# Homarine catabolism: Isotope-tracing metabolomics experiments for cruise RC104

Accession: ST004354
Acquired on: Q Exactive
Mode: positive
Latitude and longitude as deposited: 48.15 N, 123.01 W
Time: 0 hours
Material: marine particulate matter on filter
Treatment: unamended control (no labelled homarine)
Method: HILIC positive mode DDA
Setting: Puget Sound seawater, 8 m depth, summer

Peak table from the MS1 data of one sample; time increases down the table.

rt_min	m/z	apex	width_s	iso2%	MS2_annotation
2.30	155.118	1.2e5	21	-	C8H15N2O+
2.30	470.322	1.1e5	22	-
2.32	100.076	5.3e5	32	-
2.32	286.212	4.2e5	12	-	C14H28N3O3+
2.32	357.238	2.8e5	15	-	C18H33N2O5+
2.32	202.144	2.4e5	8	-
2.32	385.280	1.3e5	12	-
2.32	159.149	8.4e4	20	-
2.32	115.089	6.8e4	14	-
2.32	209.128	4.6e4	12	-
2.34	324.228	7.9e5	12	-	C17H30N3O3+
2.34	130.086	2.7e5	47	-
2.34	158.092	1.8e5	15	-
2.34	457.338	1.7e5	12	-
2.34	387.296	9.9e4	10	-
2.34	198.149	5.5e4	5	-
2.34	396.274	5.4e4	11	-
2.36	227.175	1.1e7	13	1	C12H23N2O2+
2.36	202.180	1.9e6	13	-	4-Hydroxy-1-(2-hydroxyethyl)-2,2,6,6-tetramethylpiperidine, C11H23NO2 [M+H]+
2.36	344.254	9.6e5	8	-
2.36	272.197	5.9e5	7	-
2.36	272.233	3.2e5	11	-
2.36	285.228	2.9e5	11	-
2.36	209.165	2.0e5	13	-	C12H21N2O+
2.36	292.175	1.6e5	7	-
2.36	229.107	8.1e4	7	-
2.36	264.144	5.0e4	7	-
2.36	302.207	5.0e4	21	-
2.36	451.327	4.9e4	8	-
2.36	102.092	4.6e4	31	-
2.39	188.128	8.9e5	4	-	C9H18NO3+
2.39	244.154	6.4e5	6	-	C12H22NO4+
2.39	168.123	5.0e5	7	7
2.39	284.196	2.9e5	8	-
2.39	86.061	2.8e5	7	-
2.39	438.296	2.6e5	4	-
2.39	598.417	2.6e5	6	-
2.39	400.280	2.4e5	6	-
2.39	484.349	1.5e5	8	-
2.39	312.165	1.5e5	6	-
